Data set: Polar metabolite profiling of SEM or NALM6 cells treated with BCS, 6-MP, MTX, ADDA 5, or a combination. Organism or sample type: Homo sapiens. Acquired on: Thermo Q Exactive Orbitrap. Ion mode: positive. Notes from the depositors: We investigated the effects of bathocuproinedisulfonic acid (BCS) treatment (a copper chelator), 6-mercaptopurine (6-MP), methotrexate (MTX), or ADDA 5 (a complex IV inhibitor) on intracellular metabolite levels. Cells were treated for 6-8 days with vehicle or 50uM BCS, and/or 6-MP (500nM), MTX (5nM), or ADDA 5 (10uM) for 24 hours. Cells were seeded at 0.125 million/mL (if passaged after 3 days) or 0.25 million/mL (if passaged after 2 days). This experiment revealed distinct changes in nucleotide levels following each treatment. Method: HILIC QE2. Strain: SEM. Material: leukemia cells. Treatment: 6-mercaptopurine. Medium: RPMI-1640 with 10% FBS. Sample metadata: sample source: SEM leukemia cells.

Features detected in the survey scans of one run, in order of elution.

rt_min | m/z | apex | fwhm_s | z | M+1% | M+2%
3.71 | 96.064 | 4.6e5 | 16 | - | - | -
3.71 | 113.067 | 3.8e5 | 15 | - | - | -
3.71 | 150.055 | 2.8e5 | 28 | - | - | -
3.71 | 342.101 | 1.9e5 | 16 | - | - | -
3.71 | 113.023 | 1.7e5 | 29 | - | - | -
3.73 | 451.936 | 6.4e5 | 30 | - | - | -
3.73 | 235.008 | 2.5e5 | 14 | - | - | -
3.73 | 735.571 | 1.9e5 | 25 | - | - | -
3.73 | 270.103 | 1.5e5 | 38 | - | - | -
3.76 | 513.020 | 3.8e5 | 33 | - | - | -
3.76 | 179.028 | 2.2e5 | 12 | - | - | -
3.76 | 124.076 | 1.7e5 | 10 | - | - | -
3.78 | 198.185 | 1.5e5 | 12 | - | - | -
3.80 | 162.076 | 6.2e5 | 59 | - | - | -
3.80 | 846.904 | 3.4e5 | 16 | - | - | -
3.80 | 428.951 | 2.5e5 | 32 | - | - | -
3.80 | 790.621 | 1.8e5 | 13 | - | - | -
3.80 | 337.049 | 1.4e5 | 16 | - | - | -
3.83 | 168.066 | 1.4e6 | 22 | - | - | -
3.83 | 243.097 | 1.3e6 | 41 | 1 | 12 | -
3.83 | 174.076 | 1.1e6 | 49 | - | - | -
3.83 | 420.332 | 6.2e5 | 89 | - | - | -
3.83 | 153.066 | 4.9e5 | 64 | - | - | -
3.83 | 875.918 | 3.7e5 | 26 | - | - | -
3.83 | 306.006 | 2.6e5 | 17 | - | - | -
3.83 | 680.478 | 1.7e5 | 10 | - | - | -
3.83 | 194.045 | 1.6e5 | 10 | - | - | -
3.83 | 199.984 | 1.5e5 | 41 | - | - | -
3.83 | 759.570 | 1.4e5 | 9 | - | - | -
3.83 | 283.092 | 1.4e5 | 42 | - | - | -
3.83 | 367.059 | 1.4e5 | 9 | - | - | -
3.83 | 399.103 | 1.4e5 | 33 | - | - | -
3.85 | 271.092 | 9.4e5 | 22 | - | - | -
3.85 | 324.017 | 7.1e5 | 17 | - | - | -
3.85 | 246.061 | 4.6e5 | 41 | - | - | -
3.85 | 449.968 | 3.9e5 | 29 | - | - | -
3.85 | 315.118 | 3.5e5 | 77 | - | - | -
3.85 | 255.098 | 2.8e5 | 45 | - | - | -
3.85 | 470.032 | 2.7e5 | 44 | - | - | -
3.85 | 369.092 | 2.5e5 | 30 | - | - | -
3.85 | 234.134 | 2.3e5 | 61 | - | - | -
3.85 | 380.167 | 2.1e5 | 61 | - | - | -
3.85 | 431.093 | 1.9e5 | 35 | - | - | -
3.85 | 480.949 | 1.8e5 | 19 | - | - | -
3.85 | 337.102 | 1.7e5 | 29 | - | - | -
3.85 | 369.003 | 1.7e5 | 25 | - | - | -
3.85 | 174.103 | 1.6e5 | 28 | - | - | -
3.85 | 218.103 | 1.5e5 | 16 | - | - | -
3.85 | 774.597 | 1.5e5 | 9 | - | - | -
3.85 | 111.493 | 1.3e5 | 55 | - | - | -
3.88 | 196.061 | 8.1e5 | 46 | - | - | -
3.88 | 342.027 | 5.8e5 | 19 | - | - | -
3.88 | 359.054 | 3.1e5 | 17 | - | - | -
3.88 | 229.082 | 2.5e5 | 56 | - | - | -
3.88 | 272.088 | 1.7e5 | 13 | - | - | -
3.90 | 214.071 | 9.0e5 | 33 | - | - | -
3.90 | 135.080 | 1.7e5 | 20 | - | - | -
3.90 | 224.114 | 1.7e5 | 19 | - | - | -
3.90 | 178.050 | 1.4e5 | 26 | - | - | -
3.90 | 124.022 | 1.3e5 | 9 | - | - | -
3.92 | 162.090 | 1.4e5 | 13 | - | - | -
3.92 | 152.118 | 1.3e5 | 38 | - | - | -
3.95 | 194.140 | 1.4e5 | 9 | - | - | -
3.95 | 155.129 | 1.4e5 | 14 | - | - | -
3.97 | 124.082 | 1.2e6 | 7 | - | - | -
3.97 | 272.999 | 2.5e5 | 45 | - | - | -
3.97 | 206.140 | 1.5e5 | 25 | - | - | -
4.00 | 230.066 | 1.3e6 | 20 | 1 | 11 | -
4.00 | 119.082 | 1.3e6 | 23 | - | - | -
4.00 | 124.092 | 9.8e5 | 36 | - | - | -
4.00 | 154.050 | 5.1e5 | 29 | - | - | -
4.00 | 181.090 | 4.5e5 | 27 | - | - | -
4.00 | 140.034 | 3.1e5 | 22 | - | - | -
4.00 | 421.335 | 1.4e5 | 17 | - | - | -
4.00 | 82.048 | 1.3e5 | 25 | - | - | -
4.02 | 257.091 | 5.1e5 | 33 | - | - | -
4.02 | 257.088 | 3.3e5 | 10 | - | - | -
4.02 | 252.108 | 3.1e5 | 23 | - | - | -
4.02 | 233.113 | 2.3e5 | 27 | - | - | -
4.02 | 286.103 | 1.7e5 | 54 | - | - | -
4.02 | 127.098 | 1.6e5 | 20 | - | - | -
4.02 | 226.118 | 1.4e5 | 22 | - | - | -
4.02 | 108.056 | 1.4e5 | 10 | - | - | -
4.02 | 190.071 | 1.4e5 | 16 | - | - | -
4.02 | 180.124 | 1.4e5 | 23 | - | - | -
4.04 | 520.059 | 1.7e5 | 14 | - | - | -
4.07 | 184.072 | 6.6e5 | 19 | - | - | -
4.07 | 663.453 | 1.7e5 | 39 | - | - | -
4.07 | 150.112 | 1.5e5 | 12 | - | - | -
4.07 | 108.068 | 1.4e5 | 27 | - | - | -
4.07 | 214.119 | 1.4e5 | 51 | - | - | -
4.09 | 133.076 | 5.6e5 | 56 | - | - | -
4.09 | 86.060 | 5.5e5 | 26 | - | - | -
4.09 | 345.119 | 2.9e5 | 41 | - | - | -
4.09 | 306.263 | 2.0e5 | 218 | - | - | -
4.12 | 259.129 | 1.8e5 | 43 | - | - | -
4.12 | 298.103 | 1.5e5 | 56 | - | - | -
4.12 | 178.098 | 1.3e5 | 10 | - | - | -
4.14 | 139.050 | 6.9e5 | 36 | - | - | -
4.14 | 483.043 | 2.5e5 | 29 | - | - | -
4.17 | 73.076 | 9.4e5 | 6 | - | - | -
4.17 | 241.064 | 6.4e5 | 9 | - | - | -
4.17 | 131.082 | 4.4e5 | 7 | - | - | -
4.17 | 145.097 | 2.4e5 | 10 | - | - | -
4.17 | 200.103 | 2.0e5 | 13 | - | - | -
4.17 | 110.060 | 1.4e5 | 13 | - | - | -
4.19 | 120.068 | 5.1e5 | 32 | - | - | -
4.19 | 112.039 | 3.3e5 | 30 | - | - | -
4.19 | 128.071 | 1.6e5 | 42 | - | - | -
4.21 | 215.066 | 5.3e5 | 45 | - | - | -
4.21 | 155.045 | 2.7e5 | 51 | - | - | -
4.21 | 146.045 | 2.1e5 | 10 | - | - | -
4.24 | 151.087 | 1.1e6 | 58 | - | - | -
4.24 | 258.074 | 6.1e5 | 58 | - | - | -
4.24 | 164.055 | 2.4e5 | 9 | - | - | -
4.24 | 237.087 | 2.4e5 | 22 | - | - | -
4.24 | 135.081 | 2.0e5 | 26 | - | - | -
4.24 | 126.074 | 1.8e5 | 30 | - | - | -
4.24 | 89.996 | 1.7e5 | 22 | - | - | -
4.26 | 155.082 | 1.3e6 | 22 | 1 | 9 | -
4.26 | 157.097 | 8.1e5 | 29 | - | - | -
4.26 | 107.060 | 3.8e5 | 43 | - | - | -
4.26 | 303.071 | 2.5e5 | 25 | - | - | -
4.26 | 137.059 | 2.0e5 | 14 | - | - | -
4.26 | 168.089 | 1.3e5 | 22 | - | - | -
4.26 | 270.103 | 1.3e5 | 94 | - | - | -
4.29 | 124.063 | 3.5e5 | 29 | - | - | -
4.29 | 258.061 | 2.0e5 | 61 | - | - | -
4.31 | 124.082 | 7.1e5 | 9 | - | - | -
4.31 | 482.051 | 6.5e5 | 48 | - | - | -
4.36 | 841.948 | 4.1e5 | 51 | 1 | 47 | -
4.36 | 285.054 | 3.7e5 | 26 | - | - | -
4.36 | 199.071 | 3.5e5 | 26 | - | - | -
4.36 | 268.093 | 2.4e5 | 51 | - | - | -
4.38 | 418.961 | 1.6e6 | 148 | 1 | 18 | -
4.38 | 257.071 | 8.2e5 | 14 | - | - | -
4.38 | 217.082 | 4.3e5 | 16 | - | - | -
4.38 | 445.952 | 3.1e5 | 33 | - | - | -
4.38 | 286.092 | 2.9e5 | 30 | - | - | -
4.38 | 218.139 | 2.3e5 | 16 | - | - | -
4.38 | 187.071 | 2.1e5 | 46 | - | - | -
4.38 | 385.069 | 1.9e5 | 58 | - | - | -
4.43 | 203.055 | 1.7e5 | 35 | - | - | -
4.43 | 252.098 | 1.5e5 | 32 | - | - | -
4.43 | 281.099 | 1.3e5 | 17 | - | - | -
4.43 | 374.127 | 1.3e5 | 9 | - | - | -
4.48 | 814.933 | 1.3e6 | 72 | - | - | -
4.48 | 156.066 | 6.6e5 | 102 | - | - | -
4.48 | 259.092 | 5.1e5 | 27 | - | - | -
4.48 | 241.082 | 3.5e5 | 25 | - | - | -
4.48 | 213.160 | 2.2e5 | 145 | - | - | -
4.48 | 89.997 | 2.2e5 | 17 | - | - | -
4.50 | 124.083 | 7.4e5 | 51 | - | - | -
4.50 | 272.076 | 1.3e5 | 32 | - | - | -
4.50 | 89.060 | 1.3e5 | 12 | - | - | -
4.53 | 150.066 | 2.8e5 | 23 | - | - | -
4.53 | 205.109 | 2.5e5 | 16 | - | - | -
4.53 | 207.124 | 2.0e5 | 35 | - | - | -
4.53 | 227.103 | 1.4e5 | 35 | - | - | -
4.55 | 414.029 | 2.1e5 | 26 | - | - | -
4.55 | 158.190 | 1.6e5 | 42 | - | - | -
4.55 | 491.983 | 1.4e5 | 40 | - | - | -
4.58 | 225.069 | 6.8e5 | 16 | - | - | -
4.58 | 139.123 | 2.3e5 | 46 | - | - | -
4.58 | 223.119 | 2.1e5 | 27 | - | - | -
4.58 | 232.119 | 2.1e5 | 35 | - | - | -
4.58 | 180.077 | 2.1e5 | 23 | - | - | -
4.58 | 221.103 | 1.8e5 | 19 | - | - | -
4.58 | 224.114 | 1.8e5 | 35 | - | - | -
4.58 | 151.062 | 1.5e5 | 35 | - | - | -
4.58 | 116.071 | 1.5e5 | 35 | - | - | -
4.58 | 180.113 | 1.5e5 | 30 | - | - | -
4.58 | 229.120 | 1.4e5 | 16 | - | - | -
4.60 | 309.065 | 1.4e6 | 20 | - | - | -
4.60 | 278.087 | 5.9e5 | 20 | - | - | -
4.60 | 245.113 | 4.2e5 | 36 | - | - | -
4.60 | 815.936 | 4.0e5 | 71 | - | - | -
4.60 | 144.077 | 3.8e5 | 13 | - | - | -
4.60 | 362.080 | 3.7e5 | 27 | - | - | -
4.60 | 141.077 | 3.4e5 | 17 | - | - | -
4.60 | 168.077 | 3.3e5 | 29 | - | - | -
4.60 | 154.061 | 2.1e5 | 23 | - | - | -
4.60 | 186.088 | 1.9e5 | 35 | - | - | -
4.60 | 169.072 | 1.9e5 | 32 | - | - | -
4.60 | 238.082 | 1.6e5 | 39 | - | - | -
4.60 | 420.956 | 1.6e5 | 111 | - | - | -
4.60 | 200.103 | 1.4e5 | 30 | - | - | -
4.60 | 817.932 | 1.4e5 | 20 | - | - | -
4.60 | 270.091 | 1.4e5 | 33 | - | - | -
4.60 | 787.602 | 1.4e5 | 17 | - | - | -
4.60 | 140.034 | 1.3e5 | 16 | - | - | -
4.60 | 843.946 | 1.3e5 | 26 | - | - | -
4.62 | 170.093 | 6.2e5 | 16 | - | - | -
4.62 | 257.071 | 6.0e5 | 13 | - | - | -
4.62 | 129.103 | 2.7e5 | 25 | - | - | -
4.62 | 171.088 | 2.2e5 | 17 | - | - | -
4.62 | 198.088 | 2.1e5 | 20 | - | - | -
4.62 | 128.034 | 1.9e5 | 45 | - | - | -
4.62 | 222.098 | 1.8e5 | 35 | - | - | -
4.62 | 259.129 | 1.7e5 | 14 | - | - | -
4.62 | 110.060 | 1.5e5 | 27 | - | - | -
4.62 | 139.062 | 1.4e5 | 77 | - | - | -
4.67 | 221.122 | 1.7e5 | 78 | - | - | -
4.70 | 73.076 | 1.1e6 | 13 | - | - | -
4.70 | 124.083 | 9.4e5 | 29 | - | - | -
4.70 | 256.047 | 8.5e5 | 16 | - | - | -
4.70 | 117.066 | 7.9e5 | 13 | - | - | -
4.70 | 131.082 | 6.2e5 | 6 | - | - | -
4.70 | 158.045 | 4.8e5 | 14 | - | - | -
4.70 | 116.082 | 4.7e5 | 14 | - | - | -
4.70 | 102.066 | 4.6e5 | 13 | - | - | -
4.70 | 168.113 | 4.5e5 | 20 | - | - | -
4.70 | 145.097 | 3.7e5 | 14 | - | - | -
4.70 | 75.055 | 3.6e5 | 19 | - | - | -
4.70 | 124.093 | 3.2e5 | 23 | - | - | -
4.70 | 102.128 | 2.7e5 | 35 | - | - | -
4.70 | 211.119 | 2.6e5 | 25 | - | - | -
4.70 | 96.068 | 2.5e5 | 32 | - | - | -
4.70 | 520.059 | 2.2e5 | 52 | - | - | -
4.70 | 144.113 | 2.1e5 | 26 | - | - | -
4.70 | 156.113 | 2.1e5 | 30 | - | - | -
4.70 | 114.103 | 2.0e5 | 33 | - | - | -
4.70 | 793.963 | 2.0e5 | 10 | - | - | -
4.70 | 152.118 | 1.9e5 | 20 | - | - | -
4.70 | 100.076 | 1.9e5 | 20 | - | - | -
4.70 | 102.074 | 1.7e5 | 35 | - | - | -
4.70 | 97.040 | 1.6e5 | 17 | - | - | -
4.70 | 433.330 | 1.6e5 | 101 | - | - | -
4.70 | 82.048 | 1.5e5 | 16 | - | - | -
4.70 | 210.099 | 1.5e5 | 22 | - | - | -
4.70 | 124.097 | 1.3e5 | 12 | - | - | -
4.72 | 192.087 | 1.5e6 | 23 | - | - | -
4.72 | 146.081 | 1.7e5 | 56 | - | - | -
4.72 | 198.076 | 1.6e5 | 19 | - | - | -
4.72 | 256.264 | 1.5e5 | 26 | - | - | -
4.72 | 334.113 | 1.4e5 | 13 | - | - | -
4.72 | 168.089 | 1.4e5 | 17 | - | - | -
4.72 | 367.059 | 1.3e5 | 13 | - | - | -
4.74 | 576.004 | 3.1e5 | 23 | - | - | -
4.74 | 291.060 | 1.8e5 | 17 | - | - | -
4.77 | 230.113 | 1.1e6 | 20 | - | - | -
4.77 | 180.066 | 8.8e5 | 17 | - | - | -
4.77 | 196.108 | 2.5e5 | 29 | - | - | -
4.77 | 398.977 | 1.5e5 | 23 | - | - | -
4.82 | 288.090 | 2.0e5 | 33 | - | - | -
4.82 | 227.049 | 1.7e5 | 25 | - | - | -
4.82 | 228.232 | 1.3e5 | 43 | - | - | -
4.84 | 212.103 | 2.5e5 | 29 | - | - | -
4.86 | 434.935 | 1.5e5 | 85 | - | - | -
4.89 | 220.118 | 1.5e6 | 81 | - | - | -
4.89 | 175.110 | 1.2e6 | 20 | - | - | -
4.89 | 184.061 | 7.9e5 | 22 | - | - | -
4.89 | 111.081 | 5.0e5 | 17 | - | - | -
4.89 | 206.066 | 1.3e5 | 71 | - | - | -
4.89 | 187.108 | 1.3e5 | 20 | - | - | -
4.91 | 231.097 | 1.5e6 | 43 | 1 | 11 | -
4.91 | 172.106 | 1.3e6 | 17 | - | - | -
4.91 | 544.033 | 4.6e5 | 41 | - | - | -
4.91 | 187.181 | 3.0e5 | 17 | - | - | -
4.91 | 131.049 | 1.3e5 | 12 | - | - | -
4.96 | 126.101 | 1.4e6 | 16 | - | - | -
4.96 | 128.101 | 1.3e6 | 20 | - | - | -
4.96 | 816.930 | 3.6e5 | 68 | - | - | -
4.96 | 118.065 | 3.3e5 | 27 | - | - | -
4.96 | 152.108 | 1.7e5 | 16 | - | - | -
4.99 | 244.081 | 2.8e5 | 25 | - | - | -
4.99 | 273.119 | 2.1e5 | 23 | - | - | -
4.99 | 185.056 | 1.8e5 | 19 | - | - | -
4.99 | 275.124 | 1.3e5 | 10 | - | - | -
5.03 | 173.038 | 2.1e5 | 19 | - | - | -
5.03 | 365.994 | 1.4e5 | 41 | - | - | -
5.03 | 124.022 | 1.3e5 | 14 | - | - | -
5.06 | 138.055 | 1.6e6 | 23 | 1 | 10 | -
5.06 | 183.077 | 7.2e5 | 26 | - | - | -
5.06 | 124.064 | 5.5e5 | 19 | - | - | -
5.06 | 150.055 | 5.3e5 | 23 | - | - | -
5.06 | 243.061 | 4.3e5 | 74 | - | - | -
5.06 | 122.060 | 2.6e5 | 25 | - | - | -
5.06 | 291.119 | 2.0e5 | 17 | - | - | -
5.06 | 274.103 | 1.9e5 | 54 | - | - | -
5.06 | 346.979 | 1.5e5 | 28 | - | - | -
5.08 | 791.966 | 7.0e5 | 55 | - | - | -
5.08 | 480.034 | 1.3e5 | 12 | - | - | -
5.11 | 182.045 | 1.7e5 | 19 | - | - | -
5.13 | 158.064 | 1.5e5 | 45 | - | - | -
5.13 | 124.096 | 1.4e5 | 22 | - | - | -
5.15 | 128.034 | 1.3e5 | 22 | - | - | -
5.18 | 124.082 | 1.2e6 | 19 | - | - | -
5.18 | 76.039 | 4.5e5 | 6 | - | - | -
5.18 | 97.063 | 4.1e5 | 46 | - | - | -
5.20 | 202.071 | 1.1e6 | 26 | 1 | 12 | -
5.25 | 225.087 | 4.2e5 | 23 | - | - | -
5.25 | 378.075 | 2.1e5 | 22 | - | - | -
5.25 | 90.108 | 1.6e5 | 43 | - | - | -
5.27 | 414.034 | 5.3e5 | 69 | - | - | -
5.27 | 417.996 | 1.9e5 | 20 | - | - | -
5.30 | 88.076 | 1.3e6 | 23 | - | - | -
5.30 | 125.093 | 1.6e5 | 12 | - | - | -
5.32 | 139.074 | 9.9e5 | 23 | - | - | -
5.32 | 111.067 | 7.7e5 | 23 | - | - | -
5.32 | 76.039 | 6.0e5 | 9 | - | - | -
5.32 | 99.068 | 3.2e5 | 12 | - | - | -
5.32 | 179.027 | 1.5e5 | 45 | - | - | -
5.32 | 150.086 | 1.3e5 | 25 | - | - | -
5.35 | 414.029 | 3.9e5 | 48 | - | - | -
5.35 | 112.059 | 1.8e5 | 13 | - | - | -
5.37 | 129.066 | 1.3e6 | 20 | - | - | -
5.37 | 396.979 | 2.2e5 | 65 | - | - | -
5.37 | 414.043 | 1.9e5 | 35 | - | - | -
5.40 | 452.021 | 1.1e6 | 27 | - | - | -
5.40 | 479.032 | 7.4e5 | 49 | - | - | -
5.40 | 518.044 | 5.4e5 | 20 | - | - | -
5.40 | 437.021 | 1.9e5 | 41 | - | - | -
5.40 | 395.995 | 1.8e5 | 90 | - | - | -
5.40 | 82.048 | 1.6e5 | 52 | - | - | -
5.40 | 422.011 | 1.6e5 | 33 | - | - | -
5.40 | 380.984 | 1.5e5 | 88 | - | - | -
5.44 | 104.071 | 6.8e5 | 23 | - | - | -
5.44 | 188.055 | 3.2e5 | 20 | - | - | -
5.44 | 377.984 | 1.5e5 | 58 | - | - | -
5.44 | 200.176 | 1.3e5 | 12 | - | - | -
5.47 | 367.005 | 6.0e5 | 35 | - | - | -
5.47 | 135.081 | 2.0e5 | 43 | - | - | -
5.49 | 379.972 | 4.6e5 | 83 | - | - | -
5.49 | 124.051 | 4.5e5 | 12 | - | - | -
5.49 | 287.015 | 4.1e5 | 29 | - | - | -
5.49 | 130.159 | 3.9e5 | 17 | - | - | -
5.49 | 792.969 | 2.7e5 | 75 | - | - | -
5.49 | 380.964 | 2.2e5 | 96 | - | - | -
5.49 | 495.027 | 2.2e5 | 23 | - | - | -
5.49 | 99.068 | 2.2e5 | 10 | - | - | -
5.49 | 348.994 | 2.1e5 | 41 | - | - | -
5.49 | 793.963 | 1.9e5 | 30 | - | - | -
5.49 | 211.071 | 1.9e5 | 46 | - | - | -
5.49 | 346.979 | 1.9e5 | 25 | - | - | -
5.49 | 180.077 | 1.7e5 | 19 | - | - | -
5.49 | 173.082 | 1.7e5 | 23 | - | - | -
5.49 | 151.062 | 1.7e5 | 13 | - | - | -
5.49 | 124.102 | 1.6e5 | 22 | - | - | -
5.49 | 180.113 | 1.5e5 | 12 | - | - | -
5.49 | 187.098 | 1.5e5 | 35 | - | - | -
5.49 | 494.044 | 1.3e5 | 58 | - | - | -
5.49 | 335.015 | 1.3e5 | 10 | - | - | -
5.49 | 238.082 | 1.3e5 | 22 | - | - | -
5.49 | 232.119 | 1.3e5 | 20 | - | - | -
5.52 | 275.124 | 3.2e5 | 65 | - | - | -
5.54 | 124.082 | 1.3e6 | 33 | - | - | -
5.54 | 362.973 | 2.1e5 | 46 | - | - | -
5.54 | 493.048 | 1.8e5 | 27 | - | - | -
5.54 | 109.063 | 1.3e5 | 10 | - | - | -
5.56 | 204.123 | 8.6e5 | 26 | - | - | -
5.56 | 135.080 | 1.9e5 | 19 | - | - | -
5.56 | 395.971 | 1.8e5 | 65 | - | - | -
5.61 | 86.079 | 8.6e5 | 13 | - | - | -
5.61 | 285.108 | 3.0e5 | 36 | - | - | -
5.61 | 98.075 | 2.1e5 | 19 | - | - | -
5.66 | 73.076 | 1.1e6 | 7 | - | - | -
5.66 | 89.997 | 4.9e5 | 38 | - | - | -
5.66 | 455.032 | 2.9e5 | 32 | - | - | -
5.66 | 209.056 | 2.5e5 | 62 | - | - | -
5.66 | 282.054 | 2.1e5 | 52 | - | - | -
5.66 | 90.108 | 1.7e5 | 26 | - | - | -
5.66 | 103.500 | 1.4e5 | 85 | - | - | -
5.66 | 480.036 | 1.3e5 | 29 | - | - | -
5.66 | 169.072 | 1.3e5 | 19 | - | - | -
5.66 | 227.049 | 1.3e5 | 41 | - | - | -
5.71 | 127.061 | 1.4e6 | 23 | - | - | -
5.71 | 336.023 | 3.6e5 | 35 | - | - | -
5.71 | 125.093 | 1.5e5 | 14 | - | - | -
5.73 | 215.066 | 6.7e5 | 16 | - | - | -
5.73 | 108.044 | 2.0e5 | 30 | - | - | -
5.73 | 286.103 | 1.9e5 | 22 | - | - | -
5.73 | 499.119 | 1.3e5 | 9 | - | - | -
5.76 | 241.064 | 1.5e6 | 6 | 1 | 20 | -
5.76 | 158.045 | 1.3e6 | 17 | - | - | -
5.76 | 364.989 | 1.0e6 | 90 | 1 | 18 | -
5.76 | 353.116 | 1.0e6 | 12 | 1 | 21 | -
5.76 | 319.020 | 7.8e5 | 25 | - | - | -
5.76 | 271.038 | 7.6e5 | 14 | - | - | -
5.76 | 294.054 | 5.7e5 | 12 | - | - | -
5.76 | 332.097 | 5.2e5 | 14 | - | - | -
5.76 | 164.082 | 5.1e5 | 7 | - | - | -
5.76 | 225.069 | 5.1e5 | 6 | - | - | -
5.76 | 267.043 | 3.7e5 | 12 | - | - | -
5.76 | 127.050 | 3.5e5 | 13 | - | - | -
5.76 | 276.071 | 3.5e5 | 23 | - | - | -
5.76 | 413.082 | 3.2e5 | 13 | - | - | -
5.76 | 178.098 | 3.2e5 | 10 | - | - | -
5.76 | 150.066 | 3.2e5 | 9 | - | - | -
5.76 | 246.061 | 3.2e5 | 13 | - | - | -
5.76 | 181.991 | 3.1e5 | 109 | - | - | -
5.76 | 343.113 | 3.1e5 | 26 | - | - | -
5.76 | 184.006 | 2.9e5 | 106 | - | - | -
5.76 | 207.124 | 2.7e5 | 4 | - | - | -
5.76 | 218.104 | 2.5e5 | 12 | - | - | -
5.76 | 286.056 | 2.4e5 | 16 | - | - | -
5.76 | 152.016 | 2.4e5 | 52 | - | - | -
5.76 | 340.113 | 2.4e5 | 17 | - | - | -
5.76 | 140.034 | 2.4e5 | 22 | - | - | -
5.76 | 187.098 | 2.3e5 | 9 | - | - | -
